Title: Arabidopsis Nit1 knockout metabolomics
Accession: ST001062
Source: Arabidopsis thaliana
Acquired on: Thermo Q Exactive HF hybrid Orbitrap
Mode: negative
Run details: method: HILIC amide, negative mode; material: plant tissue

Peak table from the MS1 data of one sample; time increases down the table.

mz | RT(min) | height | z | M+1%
119.946 | 6.53 | 2.3e5 | - | -
247.072 | 6.54 | 1.4e6 | 1 | 13
133.050 | 6.54 | 9.7e5 | 1 | 6
310.068 | 6.54 | 4.2e5 | - | -
115.920 | 6.54 | 2.1e5 | - | -
187.860 | 6.56 | 2.5e6 | 1 | 2
141.867 | 6.56 | 2.6e5 | - | -
222.830 | 6.56 | 2.2e5 | - | -
256.822 | 6.57 | 2.4e5 | - | -
351.862 | 6.57 | 2.3e5 | - | -
261.893 | 6.57 | 2.3e5 | - | -
572.061 | 6.58 | 8.8e5 | 1 | 22
320.959 | 6.58 | 3.4e5 | - | -
219.845 | 6.58 | 2.4e5 | - | -
241.003 | 6.58 | 2.3e5 | - | -
96.959 | 6.59 | 1.8e6 | - | -
205.839 | 6.59 | 1.4e6 | - | -
207.836 | 6.59 | 1.2e6 | - | -
100.003 | 6.59 | 1.2e6 | - | -
172.842 | 6.59 | 5.9e5 | - | -
174.839 | 6.59 | 5.8e5 | - | -
179.840 | 6.59 | 4.6e5 | - | -
181.837 | 6.59 | 3.9e5 | - | -
215.868 | 6.59 | 3.8e5 | - | -
209.834 | 6.59 | 3.3e5 | - | -
125.872 | 6.59 | 3.1e5 | - | -
119.906 | 6.59 | 3.1e5 | - | -
123.029 | 6.59 | 3.0e5 | - | -
163.897 | 6.59 | 2.6e5 | - | -
258.819 | 6.59 | 2.4e5 | - | -
137.891 | 6.59 | 2.4e5 | - | -
142.050 | 6.59 | 2.3e5 | - | -
127.869 | 6.59 | 2.3e5 | - | -
253.827 | 6.59 | 2.2e5 | - | -
91.002 | 6.59 | 2.1e6 | - | -
250.094 | 6.59 | 7.8e5 | - | -
250.036 | 6.59 | 7.3e5 | - | -
123.026 | 6.59 | 5.9e5 | - | -
550.063 | 6.59 | 5.3e5 | 1 | 22
115.920 | 6.59 | 3.9e5 | - | -
315.885 | 6.59 | 3.0e5 | - | -
353.859 | 6.59 | 2.8e5 | - | -
496.097 | 6.59 | 2.6e5 | - | -
169.833 | 6.59 | 2.6e5 | - | -
154.868 | 6.59 | 2.2e5 | - | -
263.023 | 6.60 | 3.4e6 | 1 | 8
92.927 | 6.60 | 1.4e6 | - | -
133.013 | 6.60 | 6.3e5 | - | -
247.072 | 6.60 | 6.2e5 | 1 | 21
115.002 | 6.60 | 4.3e5 | - | -
279.051 | 6.60 | 3.1e5 | - | -
361.187 | 6.60 | 3.1e5 | - | -
223.097 | 6.61 | 8.9e5 | 1 | 19
562.134 | 6.61 | 5.4e5 | 1 | 22
217.029 | 6.61 | 5.2e5 | - | -
72.992 | 6.62 | 1.5e6 | - | -
227.059 | 6.62 | 5.4e5 | - | -
179.107 | 6.62 | 5.3e5 | - | -
526.157 | 6.62 | 4.2e5 | - | -
367.094 | 6.62 | 3.7e5 | - | -
215.032 | 6.62 | 3.4e5 | - | -
172.957 | 6.62 | 2.6e5 | - | -
154.849 | 6.62 | 2.5e5 | - | -
156.846 | 6.62 | 2.5e5 | - | -
337.105 | 6.62 | 1.2e6 | 1 | 16
100.932 | 6.62 | 1.0e6 | - | -
183.015 | 6.62 | 5.3e5 | - | -
194.905 | 6.62 | 4.9e5 | - | -
80.974 | 6.62 | 4.2e5 | - | -
236.929 | 6.62 | 3.0e5 | - | -
373.081 | 6.62 | 2.2e5 | - | -
144.869 | 6.62 | 2.1e5 | - | -
208.934 | 6.63 | 1.8e6 | - | -
226.012 | 6.63 | 6.4e5 | - | -
87.007 | 6.63 | 4.3e5 | - | -
136.891 | 6.64 | 1.7e6 | - | -
228.037 | 6.64 | 1.2e6 | - | -
210.931 | 6.64 | 1.1e6 | - | -
535.146 | 6.64 | 9.1e5 | 1 | 26
115.002 | 6.64 | 7.4e5 | - | -
161.841 | 6.64 | 7.3e5 | - | -
166.835 | 6.64 | 7.2e5 | - | -
389.125 | 6.64 | 6.7e5 | - | -
83.013 | 6.64 | 6.1e5 | - | -
84.768 | 6.64 | 6.1e5 | - | -
731.196 | 6.64 | 6.0e5 | - | -
245.007 | 6.64 | 5.7e5 | - | -
135.894 | 6.64 | 5.6e5 | - | -
70.945 | 6.64 | 5.4e5 | - | -
185.031 | 6.64 | 5.4e5 | - | -
233.096 | 6.64 | 4.6e5 | 1 | 12
96.968 | 6.64 | 4.5e5 | - | -
170.832 | 6.64 | 4.3e5 | - | -
151.060 | 6.64 | 4.2e5 | - | -
164.047 | 6.64 | 3.5e5 | - | -
286.912 | 6.64 | 3.5e5 | - | -
288.908 | 6.64 | 3.3e5 | - | -
159.844 | 6.64 | 3.2e5 | - | -
168.831 | 6.64 | 3.2e5 | - | -
121.028 | 6.64 | 3.2e5 | - | -
247.004 | 6.64 | 2.7e5 | - | -
97.028 | 6.64 | 2.6e5 | - | -
168.835 | 6.64 | 2.4e5 | - | -
212.927 | 6.64 | 2.4e5 | - | -
171.029 | 6.64 | 2.3e5 | - | -
427.089 | 6.64 | 2.3e5 | - | -
427.161 | 6.64 | 2.2e5 | - | -
343.067 | 6.65 | 3.1e6 | 1 | 14
233.030 | 6.65 | 2.4e6 | 1 | 6
112.987 | 6.65 | 2.4e6 | 1 | 5
71.013 | 6.65 | 2.0e6 | - | -
85.028 | 6.65 | 1.9e6 | - | -
153.868 | 6.65 | 1.9e6 | - | -
182.031 | 6.65 | 1.4e6 | - | -
155.865 | 6.65 | 1.2e6 | - | -
513.089 | 6.65 | 9.8e5 | 1 | 23
175.024 | 6.65 | 9.7e5 | - | -
158.846 | 6.65 | 9.3e5 | - | -
214.996 | 6.65 | 8.2e5 | - | -
149.023 | 6.65 | 8.0e5 | - | -
145.013 | 6.65 | 7.8e5 | - | -
96.921 | 6.65 | 7.3e5 | - | -
147.029 | 6.65 | 7.2e5 | - | -
176.074 | 6.65 | 5.8e5 | - | -
101.023 | 6.65 | 5.3e5 | - | -
108.901 | 6.65 | 4.2e5 | - | -
355.068 | 6.65 | 3.8e5 | - | -
208.037 | 6.65 | 3.7e5 | - | -
150.886 | 6.65 | 3.6e5 | - | -
152.883 | 6.65 | 3.6e5 | - | -
190.035 | 6.65 | 3.4e5 | - | -
228.980 | 6.65 | 3.3e5 | - | -
221.903 | 6.65 | 3.2e5 | - | -
132.899 | 6.65 | 3.0e5 | - | -
109.028 | 6.65 | 3.0e5 | - | -
231.064 | 6.65 | 2.9e5 | - | -
84.769 | 6.65 | 2.9e5 | - | -
239.056 | 6.65 | 2.8e5 | - | -
321.061 | 6.65 | 2.8e5 | - | -
127.039 | 6.65 | 2.6e5 | - | -
215.019 | 6.65 | 2.6e5 | - | -
216.993 | 6.65 | 2.6e5 | - | -
475.125 | 6.65 | 2.5e5 | - | -
146.866 | 6.65 | 2.4e5 | - | -
181.017 | 6.65 | 2.3e5 | - | -
343.995 | 6.65 | 2.2e5 | - | -
89.023 | 6.65 | 1.3e6 | - | -
117.018 | 6.65 | 1.3e6 | - | -
221.030 | 6.65 | 8.6e5 | - | -
132.867 | 6.65 | 8.1e5 | - | -
149.045 | 6.65 | 5.1e5 | - | -
775.187 | 6.65 | 4.7e5 | - | -
341.088 | 6.65 | 3.4e5 | - | -
256.822 | 6.65 | 3.0e5 | - | -
197.066 | 6.65 | 2.5e5 | - | -
201.802 | 6.66 | 1.7e6 | - | -
259.816 | 6.66 | 1.6e6 | - | -
208.064 | 6.66 | 1.1e6 | - | -
531.100 | 6.66 | 8.2e5 | 1 | 31
231.932 | 6.66 | 7.4e5 | - | -
317.124 | 6.66 | 5.0e5 | - | -
174.839 | 6.66 | 4.9e5 | - | -
119.946 | 6.66 | 4.8e5 | - | -
115.003 | 6.66 | 4.2e5 | - | -
253.827 | 6.66 | 3.5e5 | - | -
144.029 | 6.66 | 3.5e5 | - | -
261.893 | 6.66 | 3.4e5 | - | -
219.845 | 6.66 | 3.2e5 | - | -
353.859 | 6.66 | 3.0e5 | - | -
315.885 | 6.66 | 2.8e5 | - | -
258.819 | 6.66 | 2.8e5 | - | -
263.890 | 6.66 | 2.5e5 | - | -
136.862 | 6.66 | 2.3e5 | - | -
121.943 | 6.66 | 2.2e5 | - | -
317.882 | 6.66 | 2.1e5 | - | -
207.836 | 6.67 | 9.4e5 | - | -
193.815 | 6.67 | 8.1e5 | - | -
181.837 | 6.67 | 5.3e5 | - | -
179.840 | 6.67 | 5.2e5 | - | -
209.834 | 6.67 | 3.3e5 | - | -
187.941 | 6.67 | 2.2e5 | - | -
321.039 | 6.67 | 1.1e6 | 1 | 13
91.002 | 6.68 | 2.1e6 | - | -
625.142 | 6.68 | 1.1e6 | 1 | 38
419.110 | 6.68 | 6.1e5 | 1 | 21
494.135 | 6.68 | 4.8e5 | - | -
108.021 | 6.68 | 4.7e5 | - | -
593.113 | 6.68 | 4.2e5 | - | -
343.021 | 6.68 | 3.7e5 | 1 | 9
71.266 | 6.68 | 2.6e5 | - | -
72.992 | 6.69 | 2.4e6 | - | -
445.904 | 6.69 | 7.7e5 | 1 | 15
370.040 | 6.69 | 7.1e5 | 1 | 14
384.987 | 6.69 | 7.0e5 | - | -
459.079 | 6.69 | 4.7e5 | 1 | 22
71.265 | 6.69 | 4.5e5 | - | -
152.010 | 6.69 | 3.1e5 | - | -
449.897 | 6.69 | 2.7e5 | - | -
187.860 | 6.70 | 6.3e5 | - | -
189.857 | 6.70 | 4.1e5 | - | -
